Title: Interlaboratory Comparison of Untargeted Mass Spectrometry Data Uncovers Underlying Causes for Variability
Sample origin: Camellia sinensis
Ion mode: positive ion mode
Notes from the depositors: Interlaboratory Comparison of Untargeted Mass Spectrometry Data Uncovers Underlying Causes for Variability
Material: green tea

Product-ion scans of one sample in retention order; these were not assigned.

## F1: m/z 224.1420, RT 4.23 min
below 5%	94.0740 / 119.0500 / 122.0695 / 138.9678 / 141.9592 / 166.0599 / 167.0595
5-20%	79.0546 / 97.9697 / 101.9501 / 182.9604
above 20% of base peak	93.0698 / 121.0660 / 165.0548

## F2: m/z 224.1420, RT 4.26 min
below 5%	119.0499 / 141.9355
5-20%	79.0544 / 97.9693 / 101.9500 / 122.0684 / 141.9599 / 142.9783 / 166.0582 / 167.0599 / 195.0574
above 20% of base peak	93.0699 / 121.0656 / 165.0555

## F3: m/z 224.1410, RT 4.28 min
below 5%	58.0655 / 91.0542 / 119.0454 / 119.0553 / 141.9609 / 167.0630
5-20%	79.0547 / 97.9688 / 138.9696 / 166.0584
above 20% of base peak	93.0706 / 101.9504 / 121.0653 / 165.0553

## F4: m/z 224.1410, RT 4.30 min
below 5%	58.0645 / 91.0564 / 97.9691 / 122.0664 / 138.9699 / 141.9602 / 142.9751
5-20%	79.0550 / 101.9501 / 121.0653 / 137.9658 / 166.0582
above 20% of base peak	93.0709 / 165.0556

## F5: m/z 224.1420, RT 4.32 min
below 5%	60.0812 / 91.0530 / 94.0724 / 119.0485 / 122.0661 / 138.9670
5-20%	79.0551 / 97.9703 / 101.9506 / 141.9600 / 166.0588
above 20% of base peak	93.0699 / 121.0651 / 165.0555

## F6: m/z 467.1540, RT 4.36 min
below 5%	165.0537 / 288.0970 / 317.1040
5-20%	132.0529 / 164.0443 / 287.0917 / 320.0852
above 20% of base peak	131.0503 / 163.0398 / 319.0816

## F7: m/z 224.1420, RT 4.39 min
below 5%	58.0647 / 60.0810 / 113.9664 / 122.0691 / 137.9659 / 142.9750
5-20%	79.0538 / 97.9690 / 101.9499 / 141.9588 / 166.0583
above 20% of base peak	93.0701 / 121.0658 / 165.0549

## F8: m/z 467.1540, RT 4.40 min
below 5%	132.0514 / 147.0449 / 149.0594 / 207.0127 / 321.0576
5-20%	153.0203 / 164.0428 / 165.0524 / 181.0525 / 287.0935 / 320.0776
above 20% of base peak	131.0493 / 163.0391 / 319.0800

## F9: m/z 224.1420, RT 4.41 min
below 5%	91.0546 / 94.0718 / 119.0480 / 122.0702 / 141.9414 / 141.9581
5-20%	79.0549 / 97.9695 / 101.9501 / 166.0596 / 182.9617
above 20% of base peak	93.0708 / 121.0652 / 165.0559

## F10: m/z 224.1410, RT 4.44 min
below 5%	58.0652 / 60.0812 / 94.0730 / 122.0706 / 141.9337 / 141.9598 / 182.9612
5-20%	79.0549 / 97.9693 / 101.9511 / 166.0570
above 20% of base peak	93.0701 / 121.0653 / 165.0559

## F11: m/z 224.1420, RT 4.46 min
below 5%	60.0808 / 91.0536 / 119.0506 / 137.9646 / 182.9633
5-20%	79.0547 / 94.0719 / 97.9685 / 101.9517 / 141.9597 / 166.0598
above 20% of base peak	93.0703 / 121.0657 / 165.0549

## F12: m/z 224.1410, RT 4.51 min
below 5%	122.0695 / 137.9667 / 138.9720 / 141.9367 / 167.0596 / 182.9683
5-20%	79.0552 / 97.9689 / 101.9518 / 141.9586 / 166.0579
above 20% of base peak	93.0710 / 121.0656 / 165.0555

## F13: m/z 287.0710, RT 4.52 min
5-20%	93.9407 / 153.0173 / 165.0534 / 165.9173 / 204.9353 / 247.0367 / 247.0660 / 247.7899 / 247.8663
above 20% of base peak	123.0437 / 139.0402 / 189.0535 / 205.0489 / 249.8749

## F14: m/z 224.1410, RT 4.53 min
below 5%	60.0812 / 91.0552 / 94.0727 / 119.0516 / 141.9350 / 142.9788 / 182.9605
5-20%	79.0550 / 97.9691 / 101.9501 / 166.0575
above 20% of base peak	93.0704 / 121.0661 / 165.0554

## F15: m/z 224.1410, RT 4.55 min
below 5%	58.0668 / 60.0813 / 91.0596 / 94.0738 / 119.0526 / 137.9633 / 142.9783
5-20%	79.0554 / 97.9690 / 101.9491 / 166.0577
above 20% of base peak	93.0704 / 121.0653 / 165.0554

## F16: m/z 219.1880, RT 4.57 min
5-20%	118.9193 / 119.0507 / 178.1204 / 204.1459
above 20% of base peak	136.9316 / 203.1438

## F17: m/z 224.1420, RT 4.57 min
below 5%	58.0655 / 119.0498 / 137.9638 / 138.9694 / 172.0143
5-20%	60.0820 / 79.0542 / 97.9698 / 101.9497 / 163.0063 / 166.0593
above 20% of base peak	93.0706 / 121.0658 / 165.0556

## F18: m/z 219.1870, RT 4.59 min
below 5%	91.0545 / 142.0635 / 161.0981 / 177.9624
5-20%	121.1013 / 134.9576 / 135.0442 / 163.0386 / 204.1498
above 20% of base peak	118.9215 / 119.0493 / 136.9318 / 178.1223 / 203.1432

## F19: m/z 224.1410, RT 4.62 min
below 5%	58.0681 / 79.0546 / 91.0553 / 99.9685 / 119.0483 / 137.9647 / 138.9746
5-20%	97.9685 / 101.9512 / 166.0594
above 20% of base peak	93.0709 / 121.0657 / 165.0551

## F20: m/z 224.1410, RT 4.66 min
below 5%	60.0803 / 99.9707 / 141.9353
5-20%	79.0548 / 97.9698 / 101.9508 / 119.0490 / 141.9611 / 166.0575 / 180.1758 / 208.1688
above 20% of base peak	93.0707 / 121.0661 / 165.0554

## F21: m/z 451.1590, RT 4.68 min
below 5%	288.0953
5-20%	132.0530 / 148.0490 / 287.0905 / 304.0896
above 20% of base peak	131.0502 / 147.0449 / 303.0860

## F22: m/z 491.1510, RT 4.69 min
below 5%	256.8901 / 307.1923 / 315.0945 / 328.0840 / 344.0830 / 347.1037
5-20%	147.0458 / 169.0258 / 327.0845 / 343.0822 / 346.0971 / 361.0934 / 473.1276
above 20% of base peak	345.0945

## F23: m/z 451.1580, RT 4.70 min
below 5%	288.0959 / 413.2097
5-20%	132.0540 / 148.0479 / 287.0927 / 304.0916
above 20% of base peak	131.0498 / 147.0450 / 303.0865

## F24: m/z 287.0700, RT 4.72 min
5-20%	101.0608 / 117.0537 / 164.0813 / 165.0543 / 170.1115 / 193.8648 / 207.0984 / 243.1593 / 249.8746
above 20% of base peak	123.0423 / 139.0399 / 163.0746 / 177.0900 / 249.0470

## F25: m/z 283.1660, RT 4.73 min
below 5%	163.0743 / 208.1026
5-20%	178.0896
above 20% of base peak	177.0887 / 207.0994

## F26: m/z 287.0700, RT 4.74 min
5-20%	87.9011 / 123.0468 / 125.0843 / 161.0192 / 163.0417 / 165.0606 / 165.9120 / 167.0376 / 205.0470 / 249.8748 / 279.8566
above 20% of base peak	139.0379 / 163.0728 / 249.0492

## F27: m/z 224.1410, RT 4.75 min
below 5%	58.0652 / 94.0737 / 99.9694 / 119.0469 / 122.0699 / 137.9673 / 141.9592
5-20%	79.0551 / 97.9687 / 101.9500 / 166.0584
above 20% of base peak	93.0712 / 121.0660 / 165.0548

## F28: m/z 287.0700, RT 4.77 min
5-20%	87.8871 / 123.0474 / 135.1109 / 164.0635 / 167.0380 / 196.0920 / 199.1151 / 205.0820 / 231.8549 / 247.8849 / 249.0475 / 249.8685
above 20% of base peak	139.0408 / 177.0641

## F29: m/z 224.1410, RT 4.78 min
below 5%	58.0659 / 119.0457 / 137.9661 / 141.9353 / 142.9783 / 182.9630
5-20%	79.0550 / 97.9689 / 101.9505 / 141.9581 / 166.0606
above 20% of base peak	93.0704 / 121.0646 / 165.0556

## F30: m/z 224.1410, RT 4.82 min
below 5%	60.0825 / 77.0369 / 91.0556 / 137.9643 / 182.9619
5-20%	79.0541 / 97.9681 / 101.9506 / 119.0512 / 141.9578 / 166.0604
above 20% of base peak	93.0709 / 121.0662 / 165.0555

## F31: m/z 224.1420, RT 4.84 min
below 5%	58.0642 / 60.0802 / 91.0558 / 97.9702 / 99.9702 / 119.0469 / 122.0686
5-20%	79.0541 / 101.9512 / 166.0600
above 20% of base peak	93.0707 / 121.0667 / 165.0552

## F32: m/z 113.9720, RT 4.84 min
5-20%	59.0747 / 72.0412 / 72.9386
above 20% of base peak	65.0399 / 77.0396

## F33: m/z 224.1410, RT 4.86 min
below 5%	58.0653 / 60.0818 / 94.0750 / 122.0708 / 141.9598 / 182.9623
5-20%	79.0542 / 97.9697 / 101.9508 / 119.0499 / 166.0608
above 20% of base peak	93.0701 / 121.0651 / 165.0555

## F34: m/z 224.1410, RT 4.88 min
below 5%	58.0648 / 77.0385 / 91.0530 / 119.0510 / 137.9661 / 138.9724 / 141.9589
5-20%	79.0544 / 97.9689 / 166.0560
above 20% of base peak	93.0705 / 101.9508 / 121.0650 / 165.0556

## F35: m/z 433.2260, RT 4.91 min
below 5%	111.0443 / 174.0848 / 199.0970 / 218.1096 / 345.1531
5-20%	156.0743 / 261.1335 / 390.1836
above 20% of base peak	155.0709 / 173.0818 / 217.1075 / 389.1794

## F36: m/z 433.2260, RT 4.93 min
below 5%	111.0396 / 111.0476 / 199.1008 / 261.1443 / 390.1810
5-20%	156.0757 / 345.1536
above 20% of base peak	155.0704 / 173.0822 / 217.1087 / 389.1790

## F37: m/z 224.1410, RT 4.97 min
below 5%	94.0761 / 122.0681 / 138.9698 / 141.9572 / 142.9776 / 182.9607
5-20%	79.0547 / 97.9694 / 101.9506 / 119.0487 / 166.0586
above 20% of base peak	93.0712 / 121.0656 / 165.0548

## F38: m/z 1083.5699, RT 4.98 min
above 20% of base peak	455.3685 / 461.3600 / 497.3619 / 539.3717 / 557.3887 / 575.7710 / 625.1469 / 625.1743 / 626.1637 / 745.2833 / 790.2913 / 806.0296 / 806.3463 / 953.2131

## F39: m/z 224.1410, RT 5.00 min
below 5%	91.0537 / 97.9699 / 119.0502 / 141.9367 / 142.9744 / 182.9645
5-20%	79.0539 / 101.9502 / 166.0615
above 20% of base peak	93.0707 / 121.0652 / 165.0558

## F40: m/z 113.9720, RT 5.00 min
above 20% of base peak	58.0645 / 71.9536 / 74.9375 / 77.0409 / 80.9317 / 84.0735 / 85.0243 / 86.0906 / 96.0448 / 98.9796 / 103.0175

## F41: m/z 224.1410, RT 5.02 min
below 5%	58.0644 / 60.0808 / 79.0536 / 91.0543 / 94.0746 / 97.9696 / 119.0509 / 122.0680 / 142.9817
5-20%	101.9506 / 166.0572
above 20% of base peak	93.0704 / 121.0651 / 165.0547

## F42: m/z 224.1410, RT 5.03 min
below 5%	60.0811 / 91.0568 / 102.9253 / 119.0470 / 122.0684 / 141.9569 / 182.9628
5-20%	79.0547 / 97.9690 / 166.0589
above 20% of base peak	93.0687 / 101.9500 / 121.0652 / 165.0546

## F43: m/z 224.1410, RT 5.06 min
below 5%	58.0652 / 79.0546 / 94.0740 / 97.9690 / 119.0507 / 122.0698 / 141.9346 / 141.9613
5-20%	101.9505 / 137.9655 / 166.0593
above 20% of base peak	93.0707 / 121.0658 / 165.0552

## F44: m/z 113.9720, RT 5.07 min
5-20%	71.0331 / 71.9423 / 72.9366 / 74.1023 / 75.0294 / 77.0363 / 85.9841 / 96.0824
above 20% of base peak	58.0669 / 59.0721

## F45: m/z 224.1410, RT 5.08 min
below 5%	58.0650 / 91.0554 / 97.9698 / 119.0511 / 122.0685 / 141.9364 / 141.9604 / 182.9594
5-20%	79.0551 / 101.9505 / 166.0589
above 20% of base peak	93.0706 / 121.0651 / 165.0557

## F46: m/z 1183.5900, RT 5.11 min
5-20%	163.0638 / 453.3439 / 625.1122 / 626.1475 / 673.1778 / 690.3146 / 694.1466 / 789.8557 / 800.5944 / 867.3042 / 888.9693 / 1031.3025 / 1152.2418
above 20% of base peak	625.1631

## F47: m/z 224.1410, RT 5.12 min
below 5%	58.0644 / 60.0805 / 91.0548 / 119.0498 / 138.9719 / 141.9583 / 142.9771
5-20%	79.0554 / 97.9696 / 101.9504 / 166.0596
above 20% of base peak	93.0701 / 121.0660 / 165.0553

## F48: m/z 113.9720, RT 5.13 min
5-20%	59.0719 / 86.0948 / 98.9533
above 20% of base peak	77.0382 / 98.9841

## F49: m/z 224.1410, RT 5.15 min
below 5%	58.0665 / 60.0802 / 91.0532 / 97.9679 / 119.0480 / 137.9633 / 138.9713 / 141.9378
5-20%	79.0557 / 101.9510 / 166.0594
above 20% of base peak	93.0705 / 121.0656 / 165.0554

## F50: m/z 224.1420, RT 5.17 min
below 5%	58.0650 / 94.0743 / 97.9688 / 119.0503 / 137.9649 / 138.9709 / 141.9572 / 142.9754
5-20%	79.0534 / 101.9510 / 166.0582
above 20% of base peak	93.0705 / 121.0650 / 165.0550

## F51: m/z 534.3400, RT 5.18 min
below 5%	185.0751 / 498.2812 / 498.3054 / 499.2922 / 518.3201
above 20% of base peak	104.1078 / 184.0733 / 516.3096 / 517.3123

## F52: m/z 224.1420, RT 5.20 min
below 5%	58.0646 / 79.0553 / 94.0726 / 119.0485 / 122.0688
5-20%	97.9707 / 101.9506 / 138.9706 / 166.0581 / 182.1249
above 20% of base peak	93.0703 / 121.0648 / 165.0555 / 187.1306

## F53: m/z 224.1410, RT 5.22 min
below 5%	58.0645 / 60.0798 / 97.9702 / 99.9676 / 119.0481 / 122.0691 / 182.9631
5-20%	79.0554 / 101.9492 / 166.0581 / 187.1322
above 20% of base peak	93.0704 / 121.0657 / 165.0558

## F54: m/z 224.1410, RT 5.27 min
below 5%	58.0651 / 60.0801 / 91.0546 / 94.0744 / 122.0692 / 182.9608
5-20%	79.0544 / 97.9697 / 101.9502 / 119.0495 / 166.0580
above 20% of base peak	93.0706 / 121.0655 / 165.0553

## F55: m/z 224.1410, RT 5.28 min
below 5%	58.0652 / 91.0544 / 97.9695 / 119.0506 / 141.9386 / 141.9603 / 142.9764 / 182.9639
5-20%	79.0550 / 101.9510 / 166.0594
above 20% of base peak	93.0707 / 121.0654 / 165.0556

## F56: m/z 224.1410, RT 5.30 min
below 5%	58.0655 / 60.0810 / 91.0536 / 94.0751 / 119.0487 / 122.0677 / 137.9645 / 182.9654
5-20%	79.0548 / 101.9508 / 166.0594
above 20% of base peak	93.0710 / 121.0660 / 165.0555

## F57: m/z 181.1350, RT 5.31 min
5-20%	56.9649 / 97.9698 / 99.9671 / 101.9522 / 102.9244 / 111.0463 / 135.1189 / 139.9879 / 141.9590 / 145.1019 / 163.1166
above 20% of base peak	98.9614 / 98.9857 / 100.9564

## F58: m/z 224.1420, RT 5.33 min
below 5%	60.0813 / 95.0861 / 119.0489 / 122.0688 / 137.9651 / 141.9342 / 175.1486
5-20%	79.0532 / 97.9708 / 101.9509 / 166.0602
above 20% of base peak	93.0702 / 121.0657 / 165.0555

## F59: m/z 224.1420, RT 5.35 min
below 5%	58.0652 / 102.9272 / 109.1016 / 119.0498 / 122.0692 / 138.9727 / 207.0313
5-20%	79.0549 / 97.9687 / 101.9506 / 166.0602
above 20% of base peak	93.0704 / 121.0639 / 165.0557

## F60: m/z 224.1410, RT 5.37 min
below 5%	58.0662 / 91.0557 / 97.9687 / 122.0693 / 137.9648 / 138.9699 / 182.9663 / 207.0326
5-20%	79.0547 / 101.9502 / 166.0591
above 20% of base peak	93.0706 / 121.0660 / 165.0563

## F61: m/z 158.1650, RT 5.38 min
below 5%	76.9306 / 90.0323 / 91.0526 / 115.9678 / 130.0868 / 131.0463
5-20%	103.0954 / 117.9589
above 20% of base peak	102.0923

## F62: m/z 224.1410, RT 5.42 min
below 5%	58.0654 / 91.0549 / 94.0749 / 97.9693 / 182.9636
5-20%	79.0554 / 101.9491 / 119.0472 / 166.0569 / 207.0343 / 208.0330
above 20% of base peak	93.0704 / 121.0649 / 165.0551

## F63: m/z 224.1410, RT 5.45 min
below 5%	60.0812 / 91.0551 / 138.9724 / 182.9641 / 207.0333
5-20%	58.0647 / 79.0535 / 101.9504 / 119.0506 / 137.9661 / 166.0599
above 20% of base peak	93.0706 / 121.0658 / 165.0556

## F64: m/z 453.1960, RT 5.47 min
below 5%	111.0452 / 282.1042
5-20%	149.0249 / 156.0749 / 194.0535 / 238.0806 / 347.1129 / 365.1225
above 20% of base peak	155.0711 / 193.0500 / 237.0762 / 281.1017 / 409.1490 / 410.1524

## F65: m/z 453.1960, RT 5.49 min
below 5%	111.0456 / 194.0513 / 303.0890 / 411.1512
5-20%	149.0231 / 156.0751 / 238.0788 / 365.1236 / 410.1530
above 20% of base peak	155.0709 / 193.0511 / 237.0762 / 281.1026 / 409.1504

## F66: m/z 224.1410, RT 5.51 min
below 5%	58.0654 / 60.0819 / 91.0549 / 119.0523 / 122.0693 / 137.9658
5-20%	79.0555 / 100.1129 / 101.9499 / 166.0588
above 20% of base peak	93.0704 / 121.0657 / 165.0552

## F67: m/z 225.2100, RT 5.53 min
below 5%	61.0397 / 101.9504 / 121.0656 / 144.1201 / 166.0601
5-20%	83.0863 / 93.0714 / 101.1149
above 20% of base peak	100.1129 / 143.1186 / 165.0552

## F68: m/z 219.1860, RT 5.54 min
below 5%	92.0553 / 120.9309 / 135.0473 / 154.9403 / 161.1015 / 179.1232 / 204.1461
5-20%	118.9195 / 119.0494 / 163.0402 / 203.1425 / 207.0340
above 20% of base peak	136.9319 / 178.1235

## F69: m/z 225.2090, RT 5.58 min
below 5%	58.0645 / 122.0729 / 142.9778
5-20%	79.0543 / 83.0854 / 101.1158 / 101.9506 / 166.0586
above 20% of base peak	93.0706 / 100.1127 / 121.0648 / 143.1181 / 165.0553

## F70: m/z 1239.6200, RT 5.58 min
below 5%	291.0739
5-20%	163.0570 / 339.0836 / 437.3365 / 627.1562 / 637.4055 / 639.1612
above 20% of base peak	625.1566 / 626.1608

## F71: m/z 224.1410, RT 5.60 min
below 5%	60.0814 / 83.0857 / 94.0731 / 101.1148
5-20%	79.0548 / 101.9506 / 119.0509 / 122.0689 / 143.1198 / 166.0586
above 20% of base peak	93.0706 / 100.1127 / 121.0662 / 165.0552

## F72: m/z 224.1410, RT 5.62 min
below 5%	58.0658 / 83.0861 / 91.0539 / 97.9689 / 182.9624
5-20%	79.0545 / 101.9512 / 119.0503 / 143.1180 / 166.0593
above 20% of base peak	93.0705 / 100.1117 / 121.0656 / 165.0550

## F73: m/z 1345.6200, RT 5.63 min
5-20%	163.0622 / 513.3557 / 626.1677 / 732.4172 / 744.3823
above 20% of base peak	625.1616 / 743.4108 / 744.4221

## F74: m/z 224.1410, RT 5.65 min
below 5%	58.0658 / 60.0821 / 79.0557 / 83.0869 / 91.0535 / 94.0743 / 119.0504 / 143.1184
5-20%	100.1138 / 101.9506 / 166.0596
above 20% of base peak	93.0707 / 121.0649 / 165.0555

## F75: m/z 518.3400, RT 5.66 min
5-20%	183.1247 / 189.1641 / 197.1303 / 419.3507 / 478.1517 / 501.3763
above 20% of base peak	104.1079 / 184.0743 / 211.1441 / 401.3175 / 419.3226 / 479.1537 / 480.1646 / 500.3077

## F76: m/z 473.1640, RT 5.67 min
below 5%	219.0673 / 297.0396 / 342.0685
5-20%	149.0243 / 193.0493 / 386.0957 / 431.1239
above 20% of base peak	341.0663 / 385.0917 / 429.1183 / 430.1213

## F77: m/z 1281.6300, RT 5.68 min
5-20%	163.0646 / 265.0962 / 291.0708 / 295.1004 / 339.0922 / 405.3114 / 507.3839 / 625.3801 / 680.4506 / 681.4355
above 20% of base peak	625.1548 / 626.1685 / 679.4236 / 680.4193

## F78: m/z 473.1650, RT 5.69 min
below 5%	175.0402 / 342.0667 / 431.1227
5-20%	149.0235 / 193.0519 / 386.0943
above 20% of base peak	341.0648 / 385.0919 / 429.1182 / 430.1219

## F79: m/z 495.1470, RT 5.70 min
above 20% of base peak	81.0721 / 121.1029 / 161.1415 / 191.1757 / 199.1495 / 229.1624 / 245.1509 / 404.1300 / 417.3231 / 418.3125 / 419.3320 / 421.2175 / 435.3321 / 437.3440

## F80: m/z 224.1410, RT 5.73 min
below 5%	60.0788 / 119.0497 / 137.9638 / 141.9321 / 143.1170 / 182.9621
5-20%	58.0660 / 79.0553 / 100.1126 / 101.9499 / 166.0583
above 20% of base peak	93.0702 / 121.0659 / 165.0557

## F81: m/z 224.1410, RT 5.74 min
below 5%	83.0843 / 91.0547 / 99.9682 / 122.0671 / 137.9662 / 143.1192 / 182.9634
5-20%	79.0554 / 100.1123 / 101.9509 / 166.0585
above 20% of base peak	93.0701 / 121.0658 / 165.0550

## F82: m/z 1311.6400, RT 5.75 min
5-20%	163.0612 / 339.0999 / 401.3168 / 437.3424 / 455.3492 / 479.3618 / 495.3411 / 511.3623 / 679.4062 / 1110.4929
above 20% of base peak	339.0861 / 419.3303 / 655.1705 / 656.1734

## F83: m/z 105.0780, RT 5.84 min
above 20% of base peak	64.0143 / 67.0531 / 70.0687 / 77.0372 / 79.9415 / 103.0562

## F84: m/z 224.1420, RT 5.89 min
below 5%	60.0816 / 91.0550 / 99.9705 / 100.1138 / 137.9654 / 142.9753 / 143.1191 / 182.9608
5-20%	79.0542 / 101.9506 / 166.0594
above 20% of base peak	93.0708 / 121.0652 / 165.0557

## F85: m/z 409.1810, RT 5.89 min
above 20% of base peak	135.0859 / 135.1200 / 169.0866 / 185.0766 / 199.1501 / 213.1137 / 223.1494 / 264.9752 / 273.1283 / 313.1618 / 333.1827 / 336.2018 / 369.0663 / 371.1632

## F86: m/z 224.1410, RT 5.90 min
below 5%	58.0659 / 77.0378 / 91.0537 / 119.0505 / 135.0472 / 143.1159 / 182.9610
5-20%	79.0545 / 100.1118 / 101.9499 / 166.0598
above 20% of base peak	93.0708 / 121.0654 / 165.0553

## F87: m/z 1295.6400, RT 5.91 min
above 20% of base peak	191.1815 / 321.0787 / 339.0933 / 419.3332 / 436.3331 / 437.3409 / 639.1588 / 639.1838 / 641.1327 / 679.4068 / 680.4221 / 695.3951 / 763.4587 / 1281.5895

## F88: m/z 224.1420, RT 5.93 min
below 5%	60.0813 / 91.0534 / 94.0735 / 143.1184 / 182.9631
5-20%	79.0546 / 100.1142 / 101.9515 / 119.0469 / 122.0686 / 166.0581
above 20% of base peak	93.0711 / 121.0660 / 165.0555

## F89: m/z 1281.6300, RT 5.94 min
5-20%	211.1406 / 559.3777 / 626.1598 / 626.1789 / 627.1482 / 679.4408 / 1266.5919
above 20% of base peak	215.1406 / 419.3303 / 437.3477 / 439.3673 / 625.1563 / 679.4183 / 680.4181

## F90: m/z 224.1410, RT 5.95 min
below 5%	58.0667 / 97.9717 / 99.9707 / 119.0507 / 122.0687 / 137.9650 / 143.1199
5-20%	79.0560 / 100.1125 / 101.9503 / 166.0584
above 20% of base peak	93.0708 / 121.0660 / 165.0553

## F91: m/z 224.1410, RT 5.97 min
below 5%	60.0824 / 91.0500 / 94.0745 / 122.0683 / 142.9780 / 182.9625
5-20%	79.0539 / 100.1126 / 101.9510 / 119.0495 / 166.0596
above 20% of base peak	93.0705 / 121.0659 / 165.0560
